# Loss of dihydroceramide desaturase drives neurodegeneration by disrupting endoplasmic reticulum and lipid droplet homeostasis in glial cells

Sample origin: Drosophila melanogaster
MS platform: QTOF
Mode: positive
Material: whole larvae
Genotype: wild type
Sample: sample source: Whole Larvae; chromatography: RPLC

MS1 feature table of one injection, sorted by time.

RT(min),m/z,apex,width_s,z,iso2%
15.86,681.573,2.0e3,15,-,-
15.87,931.502,2.1e3,10,-,-
15.87,1529.571,1.9e3,7,-,-
15.87,785.521,1.9e3,8,-,-
15.87,1180.785,1.5e3,8,-,-
15.87,941.471,1.3e3,4,-,-
15.87,1110.319,8.0e3,7,-,-
15.87,745.049,4.8e3,8,-,-
15.87,751.529,4.0e3,8,-,-
15.87,1144.809,3.0e3,8,-,-
15.87,680.545,3.0e3,6,-,-
15.87,1503.059,1.4e3,7,-,-
15.88,1475.085,9.0e3,6,2,-
15.88,1477.590,3.9e3,6,-,-
15.88,1151.293,2.1e3,9,1,-
15.88,1517.058,2.0e3,8,2,-
15.88,385.755,1.9e3,9,-,-
15.88,1484.076,1.7e3,7,-,-
15.88,1478.092,1.7e3,6,-,-
15.88,1515.061,1.3e3,7,-,-
15.88,1208.790,1.3e3,9,-,-
15.89,1109.317,7.0e3,7,2,-
15.89,1110.820,4.5e3,6,-,-
15.89,1128.798,2.2e3,8,-,-
15.89,1494.567,1.4e3,6,-,-
15.89,1496.059,1.4e3,5,-,-
15.90,752.029,3.5e3,8,-,-
15.90,1520.074,1.5e3,7,2,-
15.91,737.569,5.1e3,6,-,-
15.91,800.529,2.6e3,11,1,-
15.91,1151.796,2.6e3,8,2,-
15.91,1117.301,2.3e3,6,2,-
15.91,1111.321,2.1e3,6,-,-
15.91,1554.065,1.9e3,7,-,-
15.91,1145.311,1.5e3,8,-,-
15.92,184.073,7.4e3,8,-,-
15.92,1143.306,3.8e3,8,2,-
15.92,1162.796,2.1e3,9,2,-
15.92,1515.563,2.0e3,7,2,-
15.92,1128.297,1.7e3,7,1,-
15.92,786.024,1.7e3,9,2,-
15.92,1185.790,1.6e3,8,-,-
15.92,1122.316,5.3e3,8,-,-
15.92,1154.303,3.8e3,8,2,-
15.92,1150.791,1.9e3,8,-,-
15.92,1219.783,1.8e3,8,-,-
15.92,1554.569,1.6e3,8,2,-
15.93,1150.291,2.8e3,9,-,-
15.93,853.508,2.7e3,9,-,-
15.93,816.505,2.6e3,11,1,-
15.93,1188.295,2.0e3,9,1,-
15.93,778.035,1.8e3,9,-,-
15.93,1189.799,1.4e3,4,-,-
15.93,1181.284,1.4e3,8,-,-
15.94,862.657,2.2e3,11,-,-
15.94,724.488,2.2e3,6,-,-
15.94,1149.288,2.1e3,8,-,-
15.95,930.499,4.4e3,11,-,-
15.95,1219.282,1.8e3,3,-,-
15.96,890.510,6.6e3,5,-,-
15.96,952.480,3.1e3,12,1,-
15.96,855.489,1.6e3,3,-,-
15.96,815.498,1.6e3,3,-,-
15.96,936.501,1.5e3,4,1,-
15.97,840.514,5.0e3,6,1,-
15.97,852.504,2.3e3,10,-,-
15.97,874.488,2.2e3,12,1,-
15.97,1489.596,1.5e3,3,-,-
15.97,1133.318,6.4e3,3,2,-
15.97,942.526,1.6e3,4,-,-
15.97,786.573,1.4e3,11,-,-
15.97,1123.325,1.3e3,4,-,-
15.98,523.376,6.1e3,3,1,-
15.98,257.211,5.2e3,5,1,-
15.98,991.814,2.9e3,2,1,-
15.98,485.421,2.1e3,4,-,-
15.98,97.075,1.7e3,4,-,-
15.98,88.087,1.7e3,3,-,-
15.98,138.092,1.7e3,9,-,-
15.98,339.345,1.5e3,7,-,-
15.98,304.300,1.5e3,7,-,-
15.98,152.107,1.4e3,3,-,-
15.99,1512.097,6.0e3,4,1,74
15.99,285.243,4.4e3,6,1,-
15.99,859.530,3.8e3,5,1,-
15.99,881.506,1.6e3,3,-,-
15.99,578.478,1.4e3,4,-,-
15.99,100.076,1.3e3,3,-,-
16.00,1146.326,9.0e3,3,2,-
16.00,757.055,5.7e3,5,-,-
16.00,917.529,2.2e3,4,-,-
16.00,1512.599,2.1e3,3,1,-
16.00,1175.805,1.4e3,2,2,-
16.00,118.123,1.3e3,5,-,-
16.01,1169.822,2.0e3,4,2,-
16.01,1180.819,1.4e3,3,-,-
16.01,837.548,5.3e3,7,1,-
16.01,854.575,4.6e3,6,1,-
16.01,1514.610,4.1e3,5,2,-
16.01,1525.105,2.4e3,6,2,-
16.01,403.234,1.5e3,5,-,-
16.02,956.514,3.9e3,16,-,-
16.02,1555.089,1.5e3,6,-,-
16.03,1169.321,1.4e3,7,-,-
16.04,542.442,3.2e3,7,-,-
16.04,812.039,2.0e3,14,-,-
16.04,1573.608,1.8e3,9,-,-
16.05,1156.323,2.2e3,13,1,-
16.05,1536.105,1.7e3,10,-,-
16.05,1530.121,1.7e3,12,-,-
16.06,1148.339,6.3e3,12,2,-
16.06,771.065,3.9e3,13,-,-
16.06,1167.820,1.9e3,16,2,-
16.06,1535.604,1.9e3,11,-,-
16.06,1547.101,1.4e3,5,-,-
16.06,1527.116,8.4e3,12,2,-
16.06,826.544,2.3e3,17,-,-
16.06,1569.096,2.0e3,12,2,-
16.07,777.544,3.8e3,12,2,-
16.07,1156.826,2.9e3,12,-,-
16.07,1567.594,1.8e3,12,2,-
16.07,541.465,1.5e3,9,-,-
16.07,1581.100,1.5e3,13,-,-
16.08,1193.828,4.0e3,13,1,-
16.08,1572.606,1.9e3,12,2,-
16.08,398.763,1.9e3,14,-,-
16.08,812.540,1.4e3,4,-,-
16.08,125.000,1.3e3,5,-,-
16.09,842.521,2.4e3,17,1,-
16.09,957.518,2.0e3,16,-,-
16.09,1606.097,1.6e3,13,1,-
16.09,1227.317,1.5e3,14,2,-
16.10,728.522,8.3e3,7,1,-
16.10,1182.330,3.1e3,14,2,-
16.10,771.570,2.8e3,13,-,-
16.10,879.523,2.1e3,15,-,-
16.10,1219.807,2.0e3,12,-,-
16.10,1258.303,1.4e3,5,2,-
16.11,1193.326,3.3e3,13,-,-
16.11,1190.819,2.2e3,13,1,-
16.11,978.496,2.1e3,17,-,-
16.11,864.514,2.0e3,20,-,-
16.11,827.546,1.7e3,16,-,-
16.11,1606.599,1.4e3,13,2,-
16.11,664.492,5.1e3,6,1,-
16.11,1188.813,2.5e3,15,2,-
16.11,1201.819,2.0e3,14,2,-
16.11,1184.333,1.7e3,13,-,-
16.11,789.040,1.6e3,15,-,-
16.11,1224.813,1.5e3,9,-,-
16.11,845.531,1.4e3,8,2,-
16.11,516.426,1.4e3,3,-,-
16.12,803.550,1.4e3,15,2,-
16.13,1183.832,3.1e3,13,-,-
16.13,568.457,2.6e3,6,-,-
16.13,1191.321,2.0e3,14,-,-
16.14,881.594,2.4e3,6,-,-
16.15,1183.332,4.5e3,13,-,-
16.15,1194.329,3.0e3,13,-,-
16.15,658.524,2.7e3,9,1,-
16.15,885.545,1.7e3,8,-,-
16.15,764.578,1.5e3,7,-,-
16.15,1581.603,1.4e3,12,-,-
16.16,603.535,7.4e3,6,-,-
16.16,900.502,1.9e3,17,1,-
16.16,1167.318,1.8e3,15,-,-
16.16,880.590,4.9e3,6,-,-
16.16,368.425,1.3e3,9,-,-
16.17,1419.088,2.0e3,5,1,-
16.17,457.461,1.4e3,13,-,-
16.17,718.537,1.4e3,7,-,-
16.18,1111.813,1.3e3,5,-,-
16.19,683.510,6.8e3,7,1,-
16.19,888.673,2.4e3,16,-,-
16.20,520.509,1.8e3,6,-,-
16.20,1490.593,1.4e3,5,-,-
16.21,838.512,5.7e3,17,-,-
16.21,609.593,1.9e3,14,-,-
16.21,1111.312,1.6e3,5,-,-
16.21,901.506,1.4e3,4,-,-
16.21,887.670,3.6e3,16,-,-
16.21,850.545,3.3e3,16,-,-
16.21,878.520,2.5e3,16,-,-
16.22,865.528,7.9e3,10,1,18
16.22,916.526,5.1e3,10,1,15
16.22,1504.579,2.0e3,3,1,-
16.22,802.606,1.8e3,17,-,-
16.22,841.513,1.4e3,8,-,-
16.22,962.515,1.4e3,4,-,-
16.22,1153.332,1.3e3,3,2,-
16.23,968.540,1.8e3,4,-,-
16.23,1515.577,1.6e3,3,1,85
16.23,774.552,1.6e3,3,2,-
16.24,1125.300,1.8e3,3,2,-
16.24,1136.293,1.6e3,3,2,-
16.24,673.542,1.6e3,7,-,-
16.24,85.051,1.5e3,3,-,-
16.25,545.417,2.4e3,4,1,-
16.25,1172.337,2.2e3,4,2,-
16.25,1492.034,2.0e3,3,1,-
16.26,793.560,6.3e3,4,2,-
16.26,734.470,6.2e3,5,1,-
16.26,1448.067,5.8e3,5,1,40
16.26,1470.049,3.9e3,4,1,50
16.26,1043.845,3.6e3,4,1,36
16.26,612.556,3.0e3,5,1,-
16.26,601.405,1.5e3,4,1,-
16.26,1138.307,1.5e3,3,2,-
16.26,97.075,1.4e3,7,-,-
16.26,138.092,1.6e3,7,-,-
16.27,511.436,7.1e3,5,1,-
16.27,728.462,5.4e3,7,1,17
16.27,783.070,2.1e3,7,-,-
16.27,1530.597,1.4e3,3,-,-
16.28,1542.144,6.3e3,6,1,-
16.28,1401.986,4.2e3,5,1,44
16.30,777.611,4.9e3,7,1,-
16.30,540.461,3.5e3,9,-,-
16.30,569.460,2.9e3,6,-,-
16.30,1519.056,1.5e3,8,1,-
16.31,1496.065,7.7e3,6,1,47
16.31,880.590,4.7e3,6,-,-
16.31,863.564,4.1e3,7,1,-
16.31,1544.132,3.4e3,8,-,-
16.31,1496.564,2.0e3,6,1,-
16.31,1531.139,1.9e3,4,-,-
16.31,1532.607,1.8e3,7,1,-
16.32,568.457,6.6e3,6,-,-
16.32,1478.047,2.7e3,5,1,46
16.32,1151.315,2.3e3,7,2,-
16.33,1543.603,2.9e3,6,1,38
16.33,1572.152,1.7e3,6,-,-
16.33,1162.306,1.5e3,8,2,-
16.33,1545.119,1.5e3,5,-,-
16.33,1530.139,1.4e3,7,-,-
16.34,1533.111,2.5e3,5,1,-
16.34,703.537,1.9e3,7,-,-
16.35,795.577,6.2e3,7,2,-
16.35,749.534,5.0e3,7,1,-
16.35,844.643,3.0e3,9,-,-
16.35,1579.143,1.9e3,6,2,-
16.35,889.663,1.9e3,7,-,-
16.35,1573.125,1.4e3,5,-,-
16.36,1198.356,4.8e3,6,2,-
16.36,771.515,4.4e3,7,1,-
16.36,913.686,3.8e3,8,1,-
16.36,1590.142,3.5e3,5,1,62
16.36,982.530,1.6e3,9,-,-
16.36,803.559,1.4e3,14,-,-
16.37,874.554,9.8e3,5,1,17
16.37,864.528,3.2e3,4,1,53
16.37,832.507,2.4e3,6,1,-
16.37,868.536,1.6e3,8,-,-
16.38,843.641,9.0e3,8,-,-
16.38,891.544,5.2e3,4,1,16
16.38,942.541,4.2e3,3,1,-
16.39,797.593,1.6e3,14,-,-
16.40,802.555,2.9e3,10,-,-
16.40,994.556,1.6e3,4,1,-
16.40,801.548,3.4e3,11,-,-
16.40,548.444,3.1e3,5,-,-
16.40,597.593,3.1e3,5,1,-
16.41,1042.898,4.0e3,4,-,-
16.41,611.608,3.7e3,6,1,-
16.41,1522.078,2.9e3,4,1,57
16.41,673.547,1.5e3,25,-,-
16.42,1500.096,4.7e3,6,1,47
16.42,1406.020,1.5e3,6,1,-
16.43,280.264,1.8e3,13,-,-
16.44,677.582,7.5e3,12,1,15
16.45,700.572,8.8e3,6,1,17
16.45,668.618,4.4e3,10,1,15
16.45,403.233,2.4e3,13,-,-
16.45,229.217,1.6e3,7,-,-
16.45,519.441,4.2e3,6,1,-
16.45,311.258,3.4e3,6,-,-
16.46,1454.018,9.4e3,10,1,47
16.46,803.627,8.3e3,13,1,-
16.46,419.316,4.8e3,23,-,-
16.46,516.461,2.9e3,9,1,-
16.46,1454.520,2.3e3,6,1,-
16.46,1465.511,1.9e3,11,2,-
16.46,1069.856,1.6e3,8,-,-
16.46,517.430,1.4e3,11,-,-
16.47,391.285,1.9e3,25,-,-
16.47,481.425,1.4e3,7,-,-
16.47,504.477,1.3e3,7,-,-
16.48,792.574,6.8e3,6,1,-
16.48,209.190,1.7e3,6,-,-
16.48,97.064,1.7e3,7,-,-
16.48,425.363,1.4e3,26,-,-
16.48,95.085,1.4e3,17,-,-
16.48,537.447,1.3e3,7,-,-
16.49,572.472,2.9e3,7,1,-
16.49,303.253,1.6e3,5,-,-
16.50,664.624,6.9e3,17,-,-
16.50,810.600,6.0e3,7,1,-
16.50,540.535,3.8e3,25,-,-
16.50,516.426,3.4e3,16,-,-
16.50,598.540,3.1e3,7,1,-
16.50,703.537,2.0e3,7,-,-
16.50,420.321,1.8e3,14,-,-
16.50,798.600,1.7e3,6,-,-
16.50,584.525,3.2e3,7,-,-
16.50,296.259,2.3e3,26,-,-
16.50,201.103,2.0e3,14,-,-
16.50,447.346,1.4e3,40,-,-
16.50,798.533,1.4e3,9,-,-
16.51,601.405,3.3e3,8,1,-
16.51,556.466,2.4e3,5,-,-
16.51,149.023,1.7e3,11,-,-
16.51,678.506,1.5e3,11,-,-
16.51,570.507,1.4e3,9,-,-
16.52,574.480,5.7e3,6,-,-
16.52,577.424,3.3e3,8,1,-
16.52,665.627,3.2e3,14,-,-
16.52,541.538,1.5e3,21,-,-
16.53,573.413,2.9e3,6,1,-
16.53,805.631,1.6e3,13,-,-
16.54,589.387,1.6e3,6,-,-
16.55,914.467,2.2e3,14,-,-
16.55,776.461,2.4e3,14,1,-
16.56,761.489,8.5e3,14,1,-
16.56,822.457,1.7e3,8,1,-
16.57,1476.001,3.6e3,11,1,52
16.57,1497.984,1.9e3,7,1,64
16.57,829.478,1.7e3,11,-,-
16.57,1476.503,1.4e3,11,2,-
16.59,806.480,1.5e3,11,-,-
16.59,858.455,1.4e3,10,-,-
16.60,828.474,3.6e3,10,-,-
16.60,896.461,1.9e3,8,1,-
16.60,610.483,2.8e3,6,1,-
16.60,600.520,1.8e3,16,-,-
16.60,1031.845,1.6e3,5,1,-
16.61,81.913,1.4e3,36,-,-
16.62,549.408,8.7e3,6,-,-
16.62,629.554,1.7e3,12,-,-
16.62,571.467,1.4e3,22,-,-
16.62,845.463,1.4e3,13,1,-
16.63,614.535,2.5e3,13,1,-
16.64,481.425,4.0e3,7,-,-
16.64,1057.862,2.3e3,4,1,-
16.64,862.554,1.8e3,6,1,-
16.64,504.353,1.5e3,37,-,-
16.65,537.391,9.6e3,5,1,14
16.65,628.551,3.5e3,13,-,-
16.65,1019.846,2.6e3,4,1,-
16.65,600.552,1.7e3,6,-,-
16.65,930.542,1.3e3,8,-,-
16.65,311.258,4.4e3,7,1,-
16.65,271.227,1.7e3,7,-,-
16.65,490.338,1.4e3,22,-,-
16.66,482.422,1.6e3,7,-,-
16.67,556.478,2.2e3,6,-,-
16.68,545.460,4.5e3,14,-,-
16.68,810.538,4.1e3,12,-,-
16.68,355.284,1.7e3,15,-,-
16.68,848.473,1.4e3,9,-,-
16.69,830.644,4.9e3,7,1,-
16.70,802.476,2.6e3,8,-,-
16.70,64.006,1.6e3,24,-,-
16.70,787.505,9.1e3,9,-,-
16.70,704.522,6.6e3,11,1,14
16.70,1506.049,5.3e3,4,1,46
16.70,800.591,2.6e3,7,-,-
16.70,718.570,2.2e3,5,1,-
16.70,1528.533,1.7e3,5,2,-
16.71,601.519,7.0e3,6,1,-
16.71,1484.067,5.6e3,4,1,41
16.71,1528.030,3.3e3,5,1,60
16.71,724.571,3.2e3,6,1,-
16.71,1506.551,1.4e3,4,1,-
16.72,829.642,6.4e3,7,-,-
16.72,854.489,3.5e3,9,1,-
16.72,556.458,3.3e3,4,1,-
16.72,940.482,2.0e3,9,-,-
16.72,1157.267,1.4e3,5,2,-
16.73,580.493,7.9e3,6,1,12
16.73,845.664,2.3e3,6,1,-
16.73,1540.027,1.4e3,4,1,-
16.73,962.464,1.3e3,9,-,-
16.74,788.510,2.5e3,9,-,-
16.74,1550.014,1.9e3,5,-,-
16.75,871.478,1.6e3,9,1,-
16.76,922.476,1.9e3,9,1,-
16.76,984.446,1.4e3,9,1,-
16.77,844.461,1.3e3,10,-,-
16.78,114.091,1.9e3,6,-,-
16.78,506.420,1.5e3,34,-,-
16.80,1194.818,2.9e3,6,1,46
16.80,1199.772,2.2e3,6,1,33
16.80,146.165,3.6e3,20,-,-
16.80,131.111,3.2e3,28,-,-
16.80,220.935,2.0e3,16,-,-
16.80,123.090,1.8e3,35,-,-
16.82,1215.747,3.9e3,5,1,48
16.83,85.051,2.9e3,19,-,-
16.83,80.948,1.4e3,15,-,-
16.83,288.922,1.3e3,15,-,-
